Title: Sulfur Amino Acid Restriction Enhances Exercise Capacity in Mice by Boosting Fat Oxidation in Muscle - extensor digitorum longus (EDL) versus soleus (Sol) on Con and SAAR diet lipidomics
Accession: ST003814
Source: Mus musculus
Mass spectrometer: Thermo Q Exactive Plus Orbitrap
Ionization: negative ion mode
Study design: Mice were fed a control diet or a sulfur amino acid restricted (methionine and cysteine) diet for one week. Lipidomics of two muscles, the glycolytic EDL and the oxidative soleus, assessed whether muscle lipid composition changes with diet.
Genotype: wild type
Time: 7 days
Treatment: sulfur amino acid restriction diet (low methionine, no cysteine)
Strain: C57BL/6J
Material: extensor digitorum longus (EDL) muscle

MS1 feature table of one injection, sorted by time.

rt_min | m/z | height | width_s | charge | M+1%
13.27 | 847.598 | 8.8e4 | 8 | - | -
13.29 | 896.562 | 6.0e5 | 14 | 1 | 56
13.29 | 790.516 | 3.7e5 | 10 | 1 | 43
13.29 | 767.519 | 3.3e5 | 11 | - | -
13.29 | 750.529 | 2.8e5 | 14 | 1 | 54
13.29 | 928.551 | 2.3e5 | 8 | - | -
13.29 | 763.867 | 2.1e5 | 10 | - | -
13.29 | 772.491 | 1.3e5 | 11 | - | -
13.29 | 207.139 | 1.2e5 | 99 | - | -
13.29 | 817.533 | 1.2e5 | 21 | - | -
13.29 | 531.405 | 1.2e5 | 13 | - | -
13.32 | 519.347 | 4.5e5 | 13 | 1 | 37
13.32 | 493.263 | 4.2e5 | 10 | 1 | 31
13.32 | 800.544 | 2.4e5 | 15 | 1 | 61
13.32 | 693.603 | 1.3e5 | 40 | - | -
13.34 | 968.579 | 3.4e5 | 14 | 1 | 67
13.34 | 425.364 | 2.6e5 | 11 | - | -
13.34 | 611.412 | 2.6e5 | 17 | 1 | 54
13.34 | 579.336 | 1.5e5 | 8 | - | -
13.34 | 813.814 | 9.7e4 | 12 | - | -
13.36 | 842.495 | 6.1e5 | 10 | 1 | 49
13.36 | 667.600 | 5.3e5 | 11 | 1 | 47
13.36 | 547.509 | 2.7e5 | 13 | 1 | 36
13.36 | 670.573 | 2.4e5 | 11 | - | -
13.36 | 824.545 | 2.2e5 | 15 | 1 | 53
13.36 | 932.562 | 2.0e5 | 10 | 1 | 70
13.36 | 612.521 | 1.2e5 | 10 | - | -
13.36 | 609.438 | 1.2e5 | 11 | - | -
13.36 | 679.589 | 9.3e4 | 25 | - | -
13.36 | 522.497 | 9.1e4 | 10 | - | -
13.39 | 619.567 | 6.8e5 | 15 | 1 | 41
13.39 | 643.556 | 2.4e5 | 13 | 1 | 41
13.39 | 865.671 | 1.1e5 | 25 | - | -
13.39 | 213.186 | 9.7e4 | 45 | - | -
13.41 | 712.493 | 7.4e5 | 11 | 1 | 43
13.41 | 865.535 | 3.8e5 | 10 | 1 | 74
13.41 | 749.533 | 2.9e5 | 10 | - | -
13.41 | 891.548 | 2.4e5 | 10 | 1 | 45
13.41 | 693.552 | 2.1e5 | 29 | - | -
13.41 | 803.613 | 1.9e5 | 24 | - | -
13.41 | 585.503 | 1.4e5 | 8 | - | -
13.41 | 239.060 | 9.2e4 | 8 | - | -
13.43 | 223.028 | 2.7e5 | 11 | - | -
13.43 | 535.437 | 2.5e5 | 8 | 1 | 40
13.43 | 521.494 | 2.3e5 | 17 | - | -
13.43 | 875.567 | 2.1e5 | 11 | - | -
13.43 | 615.442 | 1.8e5 | 11 | 1 | 37
13.43 | 887.721 | 1.6e5 | 11 | - | -
13.43 | 611.453 | 1.4e5 | 8 | - | -
13.43 | 817.630 | 1.1e5 | 17 | - | -
13.43 | 283.191 | 1.1e5 | 40 | - | -
13.43 | 831.647 | 1.0e5 | 19 | - | -
13.43 | 946.533 | 9.4e4 | 8 | - | -
13.43 | 327.181 | 8.6e4 | 22 | - | -
13.43 | 740.589 | 8.5e4 | 10 | - | -
13.46 | 745.609 | 5.4e5 | 15 | - | -
13.46 | 922.577 | 3.1e5 | 13 | 1 | 47
13.46 | 721.643 | 2.0e5 | 49 | 1 | 50
13.46 | 565.556 | 1.9e5 | 13 | 1 | 49
13.46 | 593.515 | 1.5e5 | 10 | - | -
13.46 | 776.621 | 1.3e5 | 42 | - | -
13.46 | 298.943 | 8.5e4 | 11 | - | -
13.48 | 522.358 | 4.6e5 | 10 | 1 | 39
13.48 | 677.610 | 2.3e5 | 39 | 1 | 54
13.48 | 671.584 | 1.6e5 | 29 | - | -
13.48 | 733.565 | 1.4e5 | 25 | - | -
13.48 | 489.395 | 1.4e5 | 7 | - | -
13.48 | 665.609 | 1.1e5 | 14 | - | -
13.48 | 815.648 | 1.0e5 | 11 | - | -
13.48 | 751.646 | 9.8e4 | 13 | - | -
13.50 | 718.613 | 5.4e5 | 57 | - | -
13.50 | 698.308 | 2.4e5 | 10 | - | -
13.50 | 449.254 | 2.1e5 | 15 | - | -
13.50 | 601.427 | 1.7e5 | 11 | - | -
13.50 | 750.306 | 1.6e5 | 6 | - | -
13.50 | 467.302 | 1.3e5 | 28 | - | -
13.50 | 955.845 | 1.0e5 | 14 | - | -
13.50 | 669.532 | 9.8e4 | 21 | - | -
13.50 | 794.628 | 9.5e4 | 18 | - | -
13.50 | 254.221 | 8.4e4 | 7 | - | -
13.53 | 716.523 | 8.0e5 | 11 | - | -
13.53 | 220.147 | 6.1e5 | 14 | 1 | 15
13.53 | 791.273 | 4.6e5 | 15 | - | -
13.53 | 789.549 | 3.9e5 | 17 | - | -
13.53 | 662.477 | 2.8e5 | 10 | 1 | 41
13.53 | 414.374 | 2.5e5 | 10 | 1 | 39
13.53 | 662.328 | 2.4e5 | 8 | - | -
13.53 | 578.136 | 2.0e5 | 7 | - | -
13.53 | 438.078 | 1.4e5 | 8 | - | -
13.53 | 580.134 | 1.2e5 | 6 | - | -
13.53 | 281.176 | 1.1e5 | 53 | - | -
13.53 | 633.583 | 1.1e5 | 22 | - | -
13.53 | 549.407 | 1.1e5 | 6 | - | -
13.53 | 243.124 | 1.0e5 | 42 | - | -
13.53 | 401.343 | 9.9e4 | 14 | - | -
13.53 | 536.512 | 9.5e4 | 11 | - | -
13.55 | 639.442 | 4.8e5 | 17 | 1 | 38
13.55 | 789.847 | 4.3e5 | 14 | 1 | 49
13.55 | 777.549 | 3.7e5 | 14 | - | -
13.55 | 791.255 | 3.7e5 | 14 | 1 | 45
13.55 | 775.551 | 3.1e5 | 8 | - | -
13.55 | 593.551 | 2.5e5 | 11 | 1 | 42
13.55 | 802.535 | 1.8e5 | 6 | - | -
13.55 | 822.529 | 1.5e5 | 8 | - | -
13.55 | 659.550 | 1.4e5 | 31 | - | -
13.55 | 563.396 | 1.1e5 | 8 | - | -
13.55 | 986.780 | 1.0e5 | 7 | - | -
13.55 | 649.578 | 9.4e4 | 52 | - | -
13.55 | 503.265 | 9.1e4 | 7 | - | -
13.57 | 793.534 | 6.1e5 | 14 | 1 | 52
13.57 | 954.565 | 2.5e5 | 15 | 1 | 46
13.57 | 769.647 | 1.6e5 | 13 | - | -
13.57 | 337.236 | 1.6e5 | 25 | - | -
13.57 | 737.674 | 1.3e5 | 10 | - | -
13.57 | 708.623 | 9.6e4 | 21 | - | -
13.60 | 810.544 | 7.6e5 | 11 | 1 | 55
13.60 | 655.421 | 6.3e5 | 22 | 1 | 41
13.60 | 627.442 | 3.9e5 | 25 | 1 | 48
13.60 | 312.291 | 3.8e5 | 10 | 1 | 22
13.60 | 717.526 | 3.2e5 | 15 | - | -
13.60 | 453.395 | 2.1e5 | 13 | - | -
13.60 | 640.305 | 2.0e5 | 8 | - | -
13.60 | 698.605 | 1.9e5 | 29 | - | -
13.60 | 786.301 | 1.8e5 | 18 | - | -
13.60 | 848.515 | 1.7e5 | 10 | - | -
13.60 | 857.595 | 1.6e5 | 14 | - | -
13.60 | 916.511 | 1.2e5 | 8 | - | -
13.60 | 384.356 | 8.6e4 | 14 | - | -
13.60 | 804.618 | 8.5e4 | 22 | - | -
13.62 | 703.299 | 7.0e5 | 10 | 1 | 31
13.62 | 709.432 | 5.6e5 | 15 | 1 | 49
13.62 | 676.280 | 5.5e5 | 8 | 1 | 31
13.62 | 649.614 | 2.9e5 | 29 | 1 | 51
13.62 | 699.732 | 2.1e5 | 11 | - | -
13.62 | 516.288 | 2.1e5 | 8 | - | -
13.62 | 752.580 | 1.7e5 | 11 | 1 | 70
13.62 | 680.317 | 1.6e5 | 8 | - | -
13.62 | 896.539 | 1.4e5 | 7 | - | -
13.62 | 958.577 | 1.0e5 | 8 | - | -
13.64 | 832.548 | 3.0e5 | 13 | 1 | 51
13.64 | 718.482 | 3.0e5 | 8 | 1 | 49
13.64 | 733.602 | 2.2e5 | 13 | 1 | 52
13.64 | 707.620 | 2.2e5 | 22 | - | -
13.64 | 661.506 | 1.4e5 | 10 | - | -
13.64 | 545.478 | 9.7e4 | 26 | - | -
13.64 | 892.518 | 9.7e4 | 11 | - | -
13.64 | 223.134 | 9.6e4 | 24 | - | -
13.64 | 496.282 | 9.6e4 | 6 | - | -
13.67 | 563.541 | 5.6e5 | 11 | 1 | 51
13.67 | 439.379 | 3.1e5 | 10 | - | -
13.67 | 734.311 | 2.7e5 | 8 | 1 | 35
13.67 | 844.468 | 2.6e5 | 6 | - | -
13.67 | 950.515 | 2.1e5 | 6 | - | -
13.67 | 886.504 | 1.3e5 | 7 | - | -
13.67 | 263.950 | 1.2e5 | 8 | - | -
13.67 | 805.612 | 1.1e5 | 7 | - | -
13.67 | 734.569 | 1.1e5 | 25 | - | -
13.67 | 693.257 | 1.1e5 | 6 | - | -
13.67 | 997.763 | 1.0e5 | 11 | - | -
13.67 | 850.513 | 1.0e5 | 11 | - | -
13.67 | 761.588 | 9.8e4 | 6 | - | -
13.67 | 862.593 | 9.7e4 | 10 | - | -
13.67 | 966.763 | 9.4e4 | 7 | - | -
13.67 | 865.670 | 8.6e4 | 7 | - | -
13.69 | 840.621 | 4.6e5 | 10 | 1 | 36
13.69 | 785.800 | 3.0e5 | 14 | - | -
13.69 | 284.259 | 2.5e5 | 10 | - | -
13.69 | 899.582 | 2.1e5 | 8 | 1 | 43
13.69 | 880.605 | 1.9e5 | 7 | - | -
13.69 | 787.227 | 1.8e5 | 11 | - | -
13.69 | 426.337 | 1.7e5 | 6 | - | -
13.69 | 309.101 | 1.3e5 | 22 | - | -
13.69 | 519.442 | 1.2e5 | 7 | - | -
13.69 | 831.557 | 1.2e5 | 24 | - | -
13.69 | 474.286 | 1.0e5 | 20 | - | -
13.69 | 914.540 | 9.9e4 | 7 | - | -
13.69 | 250.145 | 8.8e4 | 22 | - | -
13.71 | 914.590 | 6.0e5 | 7 | 1 | 47
13.71 | 407.389 | 5.5e5 | 11 | 1 | 27
13.71 | 757.646 | 4.4e5 | 19 | 1 | 47
13.71 | 383.353 | 3.0e5 | 24 | - | -
13.71 | 507.324 | 2.9e5 | 11 | 1 | 34
13.74 | 532.379 | 4.0e5 | 10 | 1 | 40
13.74 | 326.270 | 1.9e5 | 7 | - | -
13.74 | 509.294 | 1.7e5 | 8 | - | -
13.74 | 716.497 | 1.6e5 | 8 | - | -
13.74 | 559.437 | 1.6e5 | 10 | - | -
13.74 | 704.021 | 1.2e5 | 105 | - | -
13.74 | 209.155 | 9.9e4 | 14 | - | -
13.76 | 577.447 | 8.1e5 | 11 | 1 | 41
13.76 | 867.550 | 5.2e5 | 17 | 1 | 63
13.76 | 533.421 | 3.8e5 | 8 | 1 | 34
13.76 | 715.494 | 2.1e5 | 10 | - | -
13.76 | 257.139 | 1.2e5 | 11 | - | -
13.76 | 665.967 | 1.0e5 | 21 | - | -
13.76 | 952.584 | 9.8e4 | 6 | - | -
13.76 | 227.129 | 9.5e4 | 32 | - | -
13.76 | 229.108 | 8.9e4 | 7 | - | -
13.78 | 522.358 | 6.9e5 | 8 | 1 | 34
13.78 | 872.580 | 4.4e5 | 10 | 1 | 58
